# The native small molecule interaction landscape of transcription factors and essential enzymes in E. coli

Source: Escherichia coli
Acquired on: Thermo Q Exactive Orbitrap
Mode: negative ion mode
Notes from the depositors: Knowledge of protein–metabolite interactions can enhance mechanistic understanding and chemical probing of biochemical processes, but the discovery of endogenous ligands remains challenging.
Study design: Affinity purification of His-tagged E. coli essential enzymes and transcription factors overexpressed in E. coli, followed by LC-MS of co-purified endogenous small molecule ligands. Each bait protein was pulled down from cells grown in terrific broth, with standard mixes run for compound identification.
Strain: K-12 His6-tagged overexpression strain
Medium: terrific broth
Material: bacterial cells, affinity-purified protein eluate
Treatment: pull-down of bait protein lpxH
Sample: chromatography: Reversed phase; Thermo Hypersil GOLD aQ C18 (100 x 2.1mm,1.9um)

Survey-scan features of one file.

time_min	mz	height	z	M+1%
4.13	221.118	1.1e4	-	-
4.15	233.190	1.6e4	-	-
4.20	239.059	1.5e4	-	-
4.20	132.065	1.4e4	-	-
4.20	281.160	1.4e4	-	-
4.22	170.031	1.2e4	-	-
4.24	393.213	6.1e4	-	-
4.24	311.186	5.8e4	-	-
4.24	405.212	2.6e4	-	-
4.24	116.894	1.2e4	-	-
4.26	193.050	1.6e4	-	-
4.28	174.949	1.6e4	-	-
4.28	186.157	1.4e4	-	-
4.28	242.139	1.3e4	-	-
4.28	211.170	1.2e4	-	-
4.30	194.045	1.2e5	-	-
4.30	125.899	1.0e5	-	-
4.30	214.832	4.5e4	-	-
4.30	227.004	2.1e4	-	-
4.30	216.830	1.9e4	-	-
4.30	293.175	1.7e4	-	-
4.30	210.040	1.5e4	-	-
4.30	130.991	1.5e4	-	-
4.30	242.103	1.4e4	-	-
4.30	161.063	1.3e4	-	-
4.33	194.988	1.9e4	-	-
4.33	158.992	1.7e4	-	-
4.33	409.207	1.7e4	-	-
4.35	226.006	2.3e4	-	-
4.35	132.899	2.0e4	-	-
4.35	171.847	1.8e4	-	-
4.37	117.045	1.4e4	-	-
4.37	167.107	1.3e4	-	-
4.39	169.016	2.6e4	-	-
4.39	150.956	1.7e4	-	-
4.39	219.050	1.6e4	-	-
4.41	150.063	1.8e4	-	-
4.43	247.072	2.9e4	-	-
4.43	223.097	1.8e4	-	-
4.43	178.071	1.7e4	-	-
4.43	237.134	1.4e4	-	-
4.43	405.286	1.3e4	-	-
4.45	135.047	1.8e4	-	-
4.47	198.113	1.0e5	-	-
4.47	154.123	2.1e4	-	-
4.47	407.228	1.7e4	-	-
4.50	121.031	4.3e4	-	-
4.50	235.072	4.0e4	-	-
4.50	116.938	2.2e4	-	-
4.50	137.096	1.6e4	-	-
4.50	169.069	1.4e4	-	-
4.52	267.123	4.9e4	-	-
4.52	207.102	1.5e4	-	-
4.52	194.081	1.4e4	-	-
4.54	187.116	1.4e4	-	-
4.56	146.986	7.2e4	-	-
4.56	210.983	2.4e4	-	-
4.56	359.171	2.1e4	-	-
4.56	210.040	1.6e4	-	-
4.56	130.094	1.5e4	-	-
4.56	215.009	1.4e4	-	-
4.56	237.113	1.2e4	-	-
4.56	181.013	1.2e4	-	-
4.58	317.160	8.0e4	-	-
4.58	150.055	2.1e4	-	-
4.58	305.124	1.7e4	-	-
4.62	451.254	2.8e4	-	-
4.62	279.087	2.5e4	-	-
4.62	143.914	1.6e4	-	-
4.64	226.071	5.8e4	-	-
4.64	257.175	2.0e4	-	-
4.64	234.932	1.9e4	-	-
4.64	271.155	1.8e4	-	-
4.67	228.160	1.2e5	-	-
4.67	207.138	7.2e4	-	-
4.67	271.228	1.6e4	-	-
4.69	456.803	1.8e4	-	-
4.69	237.134	1.4e4	-	-
4.71	226.108	2.0e4	-	-
4.71	134.046	1.7e4	-	-
4.71	281.139	1.6e4	-	-
4.71	191.070	1.5e4	-	-
4.73	212.834	3.8e4	-	-
4.73	233.190	1.9e4	-	-
4.73	327.145	1.7e4	-	-
4.75	125.899	7.7e4	-	-
4.75	194.939	4.5e4	-	-
4.75	148.039	1.5e4	-	-
4.75	287.150	1.5e4	-	-
4.75	242.103	1.5e4	-	-
4.75	343.139	1.4e4	-	-
4.75	317.124	1.3e4	-	-
4.77	182.008	5.0e4	-	-
4.77	181.050	2.0e4	-	-
4.77	167.107	1.4e4	-	-
4.77	221.066	1.3e4	-	-
4.79	193.099	1.1e5	-	-
4.79	389.181	1.4e4	-	-
4.81	186.084	1.3e4	-	-
4.81	343.176	1.3e4	-	-
4.81	270.215	1.2e4	-	-
4.84	285.207	2.5e4	-	-
4.84	197.902	1.7e4	-	-
4.84	150.956	1.5e4	-	-
4.84	169.069	1.5e4	-	-
4.84	174.961	1.5e4	-	-
4.86	196.061	3.3e4	-	-
4.86	391.197	2.3e4	-	-
4.86	186.981	2.1e4	-	-
4.86	209.118	1.7e4	-	-
4.86	214.942	1.6e4	-	-
4.86	194.988	1.6e4	-	-
4.86	116.894	1.5e4	-	-
4.86	188.100	1.5e4	-	-
4.86	357.155	1.4e4	-	-
4.88	150.063	1.7e4	-	-
4.90	125.899	7.9e4	-	-
4.90	127.002	1.6e4	-	-
4.90	371.171	1.5e4	-	-
4.92	165.091	1.8e4	-	-
4.92	117.045	1.3e4	-	-
4.96	201.149	2.0e4	-	-
4.99	309.101	2.1e4	-	-
4.99	300.018	1.3e4	-	-
5.01	158.081	2.9e4	-	-
5.01	341.288	1.6e4	-	-
5.01	210.040	1.4e4	-	-
5.01	264.908	1.3e4	-	-
5.03	231.175	1.7e4	-	-
5.03	357.155	1.6e4	-	-
5.03	209.154	1.5e4	-	-
5.03	259.155	1.4e4	-	-
5.03	191.070	1.3e4	-	-
5.03	307.139	1.2e4	-	-
5.05	247.170	1.9e4	-	-
5.05	253.082	1.9e4	-	-
5.05	405.286	1.3e4	-	-
5.05	221.118	1.3e4	-	-
5.07	207.102	1.5e4	-	-
5.09	155.030	4.0e4	-	-
5.09	271.191	2.6e4	-	-
5.09	174.949	1.8e4	-	-
5.09	297.170	1.8e4	-	-
5.09	275.150	1.6e4	-	-
5.09	330.308	1.4e4	-	-
5.11	188.100	1.4e4	-	-
5.13	192.960	3.2e4	-	-
5.13	1381.967	1.7e4	-	-
5.16	172.974	2.1e4	-	-
5.16	249.097	1.9e4	-	-
5.16	157.013	1.7e4	-	-
5.16	154.964	1.6e4	-	-
5.16	187.115	1.6e4	-	-
5.16	194.988	1.3e4	-	-
5.18	166.983	2.8e4	-	-
5.20	173.956	1.2e5	-	-
5.20	125.899	8.5e4	-	-
5.20	174.954	7.9e4	-	-
5.20	155.946	6.3e4	-	-
5.20	153.966	2.5e4	-	-
5.20	210.931	2.2e4	-	-
5.20	302.985	2.0e4	-	-
5.20	343.176	1.7e4	-	-
5.20	343.139	1.7e4	-	-
5.20	215.009	1.7e4	-	-
5.20	204.087	1.6e4	-	-
5.20	205.034	1.6e4	-	-
5.20	180.998	1.5e4	-	-
5.22	205.071	4.6e4	-	-
5.22	313.931	4.2e4	-	-
5.22	195.050	2.2e4	-	-
5.22	313.129	2.0e4	-	-
5.22	341.160	2.0e4	-	-
5.22	143.914	1.8e4	-	-
5.22	127.002	1.6e4	-	-
5.22	233.066	1.6e4	-	-
5.22	209.118	1.5e4	-	-
5.24	165.003	2.2e4	-	-
5.24	257.239	2.1e4	-	-
5.24	285.170	1.7e4	-	-
5.26	125.899	6.0e4	-	-
5.26	176.935	4.7e4	-	-
5.26	163.024	4.6e4	-	-
5.26	118.997	3.6e4	-	-
5.26	368.870	2.8e4	-	-
5.26	158.992	2.1e4	-	-
5.26	221.066	2.0e4	-	-
5.26	166.992	1.8e4	-	-
5.26	209.154	1.6e4	-	-
5.26	227.055	1.5e4	-	-
5.28	350.860	9.2e4	1	25
5.28	196.894	2.8e4	-	-
5.28	371.171	1.6e4	-	-
5.30	217.853	9.4e4	-	-
5.30	294.830	4.5e4	-	-
5.30	162.913	2.0e4	-	-
5.30	227.004	1.9e4	-	-
5.30	135.047	1.7e4	-	-
5.30	170.035	1.7e4	-	-
5.30	223.097	1.6e4	-	-
